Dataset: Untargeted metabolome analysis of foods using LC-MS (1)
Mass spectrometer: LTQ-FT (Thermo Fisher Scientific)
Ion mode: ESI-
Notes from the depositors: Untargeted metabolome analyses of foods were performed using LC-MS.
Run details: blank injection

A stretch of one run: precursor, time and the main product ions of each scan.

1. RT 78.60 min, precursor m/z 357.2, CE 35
#MZ;Intensity
315.1;3
340.3;6
341.4;100
342.6;4
343.3;8

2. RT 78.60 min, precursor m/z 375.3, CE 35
#MZ;Intensity
145.1;3
165.0;3
287.2;3
293.3;3
303.4;2
313.4;14
315.3;3
317.3;3
329.5;6
331.2;7
339.3;25
340.1;2
341.3;3
346.2;2
356.2;3
357.3;100
357.9;4
359.1;11

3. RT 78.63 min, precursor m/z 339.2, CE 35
#MZ;Intensity
183.0;17
197.1;3
271.3;2
277.1;3
291.3;7
295.3;7
321.3;100
322.2;4
323.2;29
324.6;3
339.4;2

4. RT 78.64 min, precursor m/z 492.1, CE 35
#MZ;Intensity
326.1;3
406.9;3
421.3;3
425.0;4
445.8;5
446.5;6
447.6;2
454.2;40
455.2;6
456.3;100
457.3;7
464.4;2
473.6;4
475.4;4
477.4;3

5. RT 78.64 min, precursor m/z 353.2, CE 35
#MZ;Intensity
183.1;3
223.2;3
259.3;20
271.2;2
277.5;2
281.2;5
283.3;2
291.4;4
307.2;4
309.2;8
317.2;9
335.2;100
337.3;28
338.3;3

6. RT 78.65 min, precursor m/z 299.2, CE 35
#MZ;Intensity
92.9;5
170.9;5
227.0;5
237.3;5
239.1;4
253.3;19
254.2;13
255.3;100
256.5;7
257.3;7
262.0;14
263.2;21
263.9;15
271.1;4
279.3;4
281.3;72
282.3;4
283.2;39

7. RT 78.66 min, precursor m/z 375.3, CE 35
#MZ;Intensity
183.3;3
226.9;4
283.0;3
295.7;4
297.4;6
307.5;4
313.4;2
329.4;6
331.3;3
337.9;3
339.4;24
343.4;9
357.3;100
359.3;5
375.3;3

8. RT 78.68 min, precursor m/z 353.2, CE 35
#MZ;Intensity
183.0;4
185.1;2
211.2;2
259.2;7
265.4;3
269.0;2
277.3;2
285.0;4
307.1;3
309.2;8
315.4;2
335.2;100
337.3;18

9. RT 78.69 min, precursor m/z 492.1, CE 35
#MZ;Intensity
428.5;4
429.4;2
445.3;5
446.3;10
447.2;5
454.2;65
455.6;19
456.3;100
457.3;5
475.5;4

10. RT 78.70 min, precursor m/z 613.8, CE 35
#MZ;Intensity
517.3;100

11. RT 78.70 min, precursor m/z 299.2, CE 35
#MZ;Intensity
143.2;2
171.2;3
213.1;2
237.2;13
239.4;5
251.0;3
253.4;17
255.3;100
261.9;8
263.0;8
263.9;16
267.1;3
271.2;5
280.2;6
281.3;75
282.7;7
283.3;26
284.1;5

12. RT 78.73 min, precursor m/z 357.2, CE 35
#MZ;Intensity
187.1;2
215.0;2
229.2;2
243.1;4
257.4;4
271.3;2
273.2;3
285.3;3
297.5;3
313.2;4
321.4;3
323.4;9
339.3;100
341.4;16

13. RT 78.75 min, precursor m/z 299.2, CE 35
#MZ;Intensity
93.0;4
197.3;2
237.2;4
239.3;3
253.4;16
254.4;8
255.2;100
256.3;4
261.9;9
263.0;17
263.9;15
276.7;3
279.3;3
280.1;9
281.1;63
282.1;5
283.2;53
284.3;6

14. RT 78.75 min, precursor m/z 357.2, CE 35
#MZ;Intensity
325.3;6
341.3;100
342.3;5
343.2;16

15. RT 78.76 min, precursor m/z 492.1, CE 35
#MZ;Intensity
270.2;2
333.1;5
406.4;2
429.4;3
445.8;12
446.5;5
454.1;51
455.3;7
456.3;100
457.4;2
463.3;2
473.6;2
474.3;3
475.1;3

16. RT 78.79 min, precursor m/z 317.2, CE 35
#MZ;Intensity
299.3;100
301.2;3

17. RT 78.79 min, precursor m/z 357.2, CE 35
#MZ;Intensity
215.2;2
231.2;2
243.3;4
257.0;3
269.2;3
285.4;3
297.3;3
299.3;4
301.4;2
311.4;3
313.3;5
323.3;10
339.3;100
340.3;3
341.3;19

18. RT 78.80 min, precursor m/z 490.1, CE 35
#MZ;Intensity
443.5;2
445.3;4
446.1;3
452.2;5
454.2;100
455.2;3
472.1;5
473.1;4

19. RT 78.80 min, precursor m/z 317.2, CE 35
#MZ;Intensity
300.2;100
302.3;3

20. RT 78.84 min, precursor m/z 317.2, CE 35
#MZ;Intensity
299.3;100
301.2;4

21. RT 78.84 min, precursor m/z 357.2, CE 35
#MZ;Intensity
213.1;2
229.2;4
243.2;2
271.4;2
297.2;3
313.3;3
323.2;10
339.2;100
341.3;16

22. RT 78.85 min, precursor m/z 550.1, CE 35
#MZ;Intensity
201.8;15
218.0;5
219.9;55
286.0;3
295.3;2
306.5;2
365.2;3
454.3;100
482.5;3
503.3;5
504.1;3
508.0;3
514.2;47
531.4;4
532.5;3
533.5;3

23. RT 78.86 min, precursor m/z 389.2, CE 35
#MZ;Intensity
142.9;12
157.0;8
171.1;17
173.1;17
205.2;18
219.2;19
233.1;19
247.0;9
275.4;10
289.2;51
303.4;33
329.4;18
343.0;18
345.1;14
353.4;15
370.8;12
371.4;100
373.4;18

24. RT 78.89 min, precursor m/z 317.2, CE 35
#MZ;Intensity
299.2;100
301.3;3

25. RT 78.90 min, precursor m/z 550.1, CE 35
#MZ;Intensity
201.9;11
219.9;93
243.9;6
254.7;4
284.2;5
386.0;5
418.0;4
434.3;5
454.2;100
461.4;4
484.2;4
495.1;7
504.1;7
505.4;17
513.3;8
514.3;42
531.6;24
532.4;5

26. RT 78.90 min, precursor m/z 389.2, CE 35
#MZ;Intensity
143.0;7
158.9;5
187.2;12
205.3;14
219.1;19
233.1;37
245.2;10
247.2;5
289.2;56
295.2;5
303.4;11
329.5;7
331.1;10
339.2;7
343.2;20
345.2;13
371.3;100
372.3;11

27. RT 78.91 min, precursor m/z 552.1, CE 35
#MZ;Intensity
203.9;13
219.9;18
221.9;72
231.7;11
454.3;17
455.1;31
456.2;100
462.5;3
506.1;14
507.2;6
508.7;4
514.2;14
515.4;9
516.3;22
523.0;4
523.9;5
533.3;16
534.2;14

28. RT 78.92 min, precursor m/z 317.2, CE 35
#MZ;Intensity
300.3;100
302.3;2

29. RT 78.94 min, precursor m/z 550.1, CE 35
#MZ;Intensity
201.8;18
219.9;73
237.0;3
353.3;2
414.2;4
422.0;3
454.3;100
461.5;7
476.2;3
482.2;2
504.5;5
505.8;3
512.4;8
513.5;5
514.3;33
532.2;21

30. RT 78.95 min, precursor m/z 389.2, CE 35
#MZ;Intensity
145.0;10
171.1;10
187.2;10
191.1;13
205.1;23
219.0;20
233.2;46
275.3;9
289.3;31
303.4;25
318.3;9
325.1;11
343.0;12
344.7;10
347.3;13
353.3;30
371.3;100
372.4;24

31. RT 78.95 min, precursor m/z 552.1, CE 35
#MZ;Intensity
202.1;10
203.9;15
219.8;50
221.1;14
221.9;94
237.9;8
245.2;6
454.1;17
455.5;28
456.3;100
464.4;12
490.6;6
507.3;5
514.2;14
514.9;7
516.2;72
533.5;11
534.4;18

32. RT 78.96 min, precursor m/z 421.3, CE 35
#MZ;Intensity
154.1;7
283.5;6
325.5;43
333.1;6
339.4;34
341.1;8
355.6;7
357.3;100
362.9;13
364.4;6
365.4;15
375.2;63
377.4;14
378.3;6
384.4;10
386.1;16
403.3;77
404.1;24

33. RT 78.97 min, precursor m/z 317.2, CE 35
#MZ;Intensity
300.2;100

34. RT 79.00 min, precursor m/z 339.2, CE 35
#MZ;Intensity
183.0;21
183.9;3
225.8;2
227.1;3
275.5;3
291.4;3
295.1;7
303.2;3
321.3;100
323.3;23

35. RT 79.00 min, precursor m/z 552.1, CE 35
#MZ;Intensity
201.8;9
203.9;9
219.8;47
221.8;81
271.0;7
281.5;8
444.4;7
454.2;26
455.5;40
456.4;100
484.5;8
505.5;11
506.3;9
508.8;6
514.3;18
515.4;11
516.2;25
534.3;12

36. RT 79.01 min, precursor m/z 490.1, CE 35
#MZ;Intensity
443.5;4
444.5;6
445.9;4
452.2;2
454.3;100
471.6;2
472.4;4

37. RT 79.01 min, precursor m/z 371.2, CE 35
#MZ;Intensity
225.1;2
257.3;3
285.3;2
311.2;3
315.7;2
325.3;3
327.3;4
353.3;100
355.4;4

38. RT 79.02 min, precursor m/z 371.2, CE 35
#MZ;Intensity
255.2;2
327.1;2
337.2;19
339.3;4
355.4;100
357.1;27

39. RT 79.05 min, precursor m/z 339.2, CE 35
#MZ;Intensity
183.0;17
197.0;2
271.4;2
275.2;5
291.3;5
293.2;3
295.3;8
311.5;4
321.2;100
323.3;14
324.4;2
339.4;3

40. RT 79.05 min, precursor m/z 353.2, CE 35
#MZ;Intensity
168.8;2
183.1;3
227.1;4
259.2;13
269.5;5
271.4;2
281.3;2
309.2;5
315.9;3
335.2;100
337.4;19

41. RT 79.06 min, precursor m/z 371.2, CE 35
#MZ;Intensity
257.2;3
259.2;4
325.0;3
327.2;6
328.1;2
335.1;4
353.3;100
355.3;6

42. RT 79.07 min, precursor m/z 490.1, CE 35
#MZ;Intensity
402.2;2
428.3;2
444.1;5
452.3;3
454.2;100
471.7;3

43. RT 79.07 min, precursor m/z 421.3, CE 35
#MZ;Intensity
154.9;8
295.0;8
325.4;25
330.3;10
339.4;38
341.5;12
350.0;15
353.2;13
356.6;14
357.3;100
359.4;21
361.2;20
375.0;43
377.2;29
385.2;25
403.2;43
406.9;10
415.3;8

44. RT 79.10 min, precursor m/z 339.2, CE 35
#MZ;Intensity
170.8;6
183.0;14
184.0;2
197.0;2
239.1;3
271.2;3
275.6;3
291.2;12
294.8;5
295.4;3
297.1;2
311.3;3
321.3;100
322.0;4
323.2;33

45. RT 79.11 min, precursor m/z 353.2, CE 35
#MZ;Intensity
183.2;2
197.2;2
227.1;3
259.2;19
277.4;3
285.2;5
307.3;6
309.4;5
317.2;4
319.3;2
335.3;100
337.3;8
338.1;3

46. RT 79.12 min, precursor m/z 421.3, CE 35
#MZ;Intensity
142.6;5
205.1;5
229.0;5
237.0;7
299.3;5
324.7;7
325.4;21
339.4;27
343.0;11
357.4;100
363.5;17
374.9;20
377.2;41
378.0;8
384.8;33
403.1;64
403.8;17
406.1;8

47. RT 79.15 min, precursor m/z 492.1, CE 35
#MZ;Intensity
308.4;5
407.1;2
429.5;3
445.4;6
446.3;2
448.3;3
454.2;41
455.7;39
456.3;100
457.3;6
473.3;5
474.3;11
475.1;3
477.2;4

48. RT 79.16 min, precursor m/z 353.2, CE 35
#MZ;Intensity
215.1;2
257.3;2
259.2;24
268.8;2
291.3;3
303.2;3
306.8;4
309.2;5
317.2;4
335.3;100
337.4;20

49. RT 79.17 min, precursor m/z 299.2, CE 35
#MZ;Intensity
92.9;4
169.4;6
237.3;5
253.4;22
254.4;16
255.3;100
256.3;11
261.9;9
263.1;15
264.0;11
267.0;4
271.4;4
280.5;12
281.3;92
282.4;7
283.2;68
284.2;8
297.1;4

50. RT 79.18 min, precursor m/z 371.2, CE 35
#MZ;Intensity
315.1;5
321.2;2
337.3;19
339.4;8
355.3;100
356.2;5
357.2;23

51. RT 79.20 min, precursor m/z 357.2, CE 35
#MZ;Intensity
185.1;2
201.0;5
245.4;2
257.1;3
271.1;2
285.2;6
297.4;4
299.2;2
311.5;2
313.1;3
323.4;12
325.4;2
339.3;100
341.3;16

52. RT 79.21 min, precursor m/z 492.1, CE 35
#MZ;Intensity
345.2;5
413.2;2
429.3;4
444.8;3
445.4;9
446.3;5
454.2;33
455.2;19
456.3;100
473.5;4

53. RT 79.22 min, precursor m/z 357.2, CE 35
#MZ;Intensity
323.3;2
324.1;2
339.5;2
340.4;6
341.3;100
342.2;2
343.2;6

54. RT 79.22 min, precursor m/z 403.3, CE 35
#MZ;Intensity
153.1;12
219.1;10
273.2;10
303.1;16
310.2;7
311.1;7
328.2;17
339.3;23
347.4;7
357.1;81
359.0;47
367.3;9
368.2;10
375.3;37
383.3;10
385.3;100
386.4;19
387.5;28

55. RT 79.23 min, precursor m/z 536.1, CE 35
#MZ;Intensity
202.5;4
220.3;4
235.9;4
379.3;4
400.2;4
440.4;8
443.6;9
446.3;24
447.9;4
463.2;6
478.3;5
490.1;7
491.6;4
492.5;10
497.3;15
498.3;11
500.1;100
517.7;16

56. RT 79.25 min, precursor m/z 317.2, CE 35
#MZ;Intensity
299.2;100
301.3;3

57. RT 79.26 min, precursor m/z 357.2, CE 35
#MZ;Intensity
271.3;3
285.3;2
299.2;4
313.3;3
315.3;2
321.2;2
323.3;14
339.2;100
340.7;5
341.4;9

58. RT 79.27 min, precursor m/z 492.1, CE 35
#MZ;Intensity
403.7;3
445.3;6
446.3;3
449.5;3
454.2;46
455.5;16
456.3;100
457.2;3
465.5;3
473.3;3
474.2;8
477.0;3

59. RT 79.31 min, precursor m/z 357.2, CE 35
#MZ;Intensity
201.1;3
283.2;2
285.2;3
297.4;2
299.4;3
313.5;3
323.4;6
339.3;100
341.3;11

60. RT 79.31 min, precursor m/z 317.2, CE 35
#MZ;Intensity
299.2;100
301.4;3

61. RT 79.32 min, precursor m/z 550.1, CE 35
#MZ;Intensity
201.9;15
217.9;4
219.9;100
326.3;4
335.0;7
391.2;4
398.2;5
451.1;10
452.5;6
454.2;96
476.4;8
478.7;5
489.1;22
503.4;16
506.2;8
512.1;9
514.3;55
532.6;15

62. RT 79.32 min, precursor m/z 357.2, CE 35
#MZ;Intensity
285.1;2
313.2;2
315.1;3
325.3;6
340.4;10
341.3;100
342.1;2
343.3;12

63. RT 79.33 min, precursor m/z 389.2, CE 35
#MZ;Intensity
157.1;9
159.0;8
171.2;7
185.3;8
201.1;9
205.1;6
219.2;9
233.0;8
247.0;11
273.2;10
274.9;10
303.4;48
331.1;9
343.3;23
344.8;9
353.4;25
371.1;100
373.1;15

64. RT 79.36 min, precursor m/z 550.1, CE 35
#MZ;Intensity
201.9;15
219.9;81
309.2;3
391.9;4
432.9;3
444.2;3
453.2;4
454.2;100
493.2;4
494.0;5
504.2;3
506.2;7
511.3;4
512.6;6
514.2;57
531.4;3
532.3;20
536.3;3

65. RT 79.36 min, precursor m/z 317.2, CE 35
#MZ;Intensity
299.3;100
301.4;2

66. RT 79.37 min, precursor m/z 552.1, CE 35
#MZ;Intensity
203.8;11
219.9;18
220.9;16
221.9;80
398.3;7
454.2;14
455.2;38
456.3;100
489.5;7
506.3;13
507.8;7
514.2;25
515.2;6
516.2;32
529.6;14
533.7;17
534.6;11
542.2;7

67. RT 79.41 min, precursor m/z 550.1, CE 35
#MZ;Intensity
201.9;15
217.9;2
219.9;55
244.9;3
297.5;3
353.5;2
420.4;3
441.4;3
454.3;100
459.5;5
491.5;2
504.1;2
514.1;38
531.9;3
532.7;4

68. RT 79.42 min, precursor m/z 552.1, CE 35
#MZ;Intensity
203.8;14
219.8;27
221.8;71
397.3;9
454.2;21
455.3;45
456.2;100
489.9;8
505.5;6
506.4;12
507.3;10
508.9;6
514.1;16
515.5;13
516.2;32
534.1;23
534.7;6
551.8;5

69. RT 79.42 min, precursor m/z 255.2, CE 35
#MZ;Intensity
138.9;2
153.1;4
161.1;3
171.2;5
179.3;3
183.1;2
193.1;5
195.4;5
197.1;3
209.1;6
211.2;100
213.1;7
218.9;7
225.1;3
227.3;2
228.0;2
237.1;61
238.2;6

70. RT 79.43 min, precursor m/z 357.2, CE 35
#MZ;Intensity
325.5;3
341.3;100
342.2;3
343.3;9

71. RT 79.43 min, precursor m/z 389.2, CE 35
#MZ;Intensity
157.2;14
159.0;8
171.1;6
187.0;7
191.2;13
219.1;26
227.2;6
261.2;7
292.8;7
303.3;68
343.2;26
345.4;12
353.1;19
368.9;10
370.8;27
371.4;100
372.4;24
373.3;12

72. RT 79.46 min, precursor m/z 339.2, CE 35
#MZ;Intensity
183.1;15
184.1;3
259.2;2
271.3;4
275.3;2
295.2;10
321.2;100
322.1;3
323.3;16

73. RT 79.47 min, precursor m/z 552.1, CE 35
#MZ;Intensity
200.9;9
201.9;18
203.9;22
219.9;44
221.9;78
339.2;9
454.7;12
455.5;45
456.2;100
467.1;9
506.0;19
507.3;12
508.5;7
514.2;21
515.3;30
516.2;46
533.5;10
534.3;16

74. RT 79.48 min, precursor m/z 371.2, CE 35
#MZ;Intensity
259.5;2
277.4;4
301.3;2
311.3;2
325.2;2
327.0;8
335.3;10
353.3;100
355.2;5
